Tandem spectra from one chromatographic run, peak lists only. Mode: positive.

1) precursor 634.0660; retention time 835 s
108.085(68)
122.105(59)
151.088(71)
250.138(53)
283.119(53)
283.267(56)
285.297(53)
373.243(65)
378.276(74)
406.330(100)
528.865(62)
573.507(59)
589.571(59)
591.976(71)
599.396(53)
617.625(53)
621.739(74)
627.368(88)

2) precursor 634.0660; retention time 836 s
99.078(43)
178.127(64)
196.141(40)
227.211(55)
338.313(43)
365.188(83)
399.277(100)
501.062(94)
514.231(64)
517.396(38)
521.319(38)
552.980(47)
557.529(43)
563.974(47)
589.275(53)
591.373(45)
591.550(55)
607.319(43)
607.346(38)
616.419(40)
616.470(57)

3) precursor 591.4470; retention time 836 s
133.092(30)
138.104(75)
162.070(59)
171.144(40)
185.134(40)
205.195(33)
210.144(100)
210.181(48)
238.172(30)
321.249(35)
329.270(29)
383.759(32)
392.276(41)
428.302(38)
481.798(30)
530.483(37)
574.340(33)
574.551(41)
582.755(32)

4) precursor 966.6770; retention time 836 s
115.071(25)
149.138(49)
156.180(26)
223.080(48)
306.221(24)
310.695(44)
334.219(43)
417.132(24)
440.354(100)
505.196(27)
704.165(59)
735.643(76)
787.498(27)
798.490(25)
834.987(24)
921.675(25)
926.452(39)
932.515(50)
966.682(95)

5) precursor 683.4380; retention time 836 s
147.058(38)
245.180(42)
253.152(49)
397.239(34)
415.333(42)
483.312(36)
493.394(100)
496.388(42)
533.847(34)
571.356(38)
599.124(40)
604.440(45)
609.369(45)
642.402(57)

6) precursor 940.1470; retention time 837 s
439.163(3)
530.460(2)
669.572(2)
708.948(4)
759.493(3)
765.520(3)
895.576(3)
900.659(2)
940.139(100)

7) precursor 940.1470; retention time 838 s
133.083(4)
223.155(5)
267.273(4)
279.075(6)
372.202(12)
661.439(4)
663.489(10)
761.771(4)
787.503(6)
857.557(7)
857.666(5)
896.667(4)
905.688(4)
940.150(100)

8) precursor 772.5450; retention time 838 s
124.087(58)
124.092(73)
125.071(61)
222.112(58)
320.746(76)
357.200(100)
361.122(55)
364.204(64)
410.330(61)
477.321(55)
547.312(55)
563.507(55)
581.484(67)
647.477(58)
671.393(64)
727.442(64)
732.461(73)

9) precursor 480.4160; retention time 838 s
55.056(9)
83.092(6)
86.057(7)
86.063(26)
87.045(9)
110.065(4)
114.054(100)
114.061(53)
115.037(4)
115.056(5)
133.098(27)
138.099(9)
158.116(5)
168.138(6)
177.120(4)
179.144(13)
196.136(100)
214.135(4)
266.217(6)
270.078(10)
329.249(5)
425.161(4)
441.306(17)
446.907(6)
462.454(4)

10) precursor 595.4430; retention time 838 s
89.059(34)
101.082(31)
124.079(36)
139.914(22)
142.077(23)
150.027(43)
155.171(28)
198.158(22)
225.171(34)
239.122(21)
264.113(21)
281.058(100)
323.313(22)
339.297(59)
350.234(43)
350.987(34)
356.083(46)
536.222(48)
551.502(22)
559.570(22)
560.433(38)
576.533(31)
578.482(69)

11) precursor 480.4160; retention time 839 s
83.083(6)
86.061(6)
87.043(6)
114.055(93)
115.042(12)
115.047(4)
142.127(5)
168.141(5)
182.114(6)
196.133(100)
197.137(10)
197.142(4)
207.149(4)
210.160(8)
211.212(5)
283.180(11)
369.146(6)
441.313(13)

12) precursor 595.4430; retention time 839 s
100.111(30)
110.100(100)
181.093(32)
185.131(49)
191.151(89)
195.114(35)
207.062(32)
219.205(33)
233.221(33)
251.253(44)
312.322(40)
318.328(62)
338.316(44)
353.323(33)
357.348(90)
380.403(32)
383.359(29)
387.114(43)
394.411(38)
539.270(30)
559.458(30)
559.518(75)
561.464(30)
577.203(30)

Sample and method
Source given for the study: cover crops
Preparation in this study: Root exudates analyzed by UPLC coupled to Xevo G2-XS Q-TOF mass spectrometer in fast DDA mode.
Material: root exudate
Project: CoverCrop RootExudates LCMS/MS DDA
Keywords: cover crops
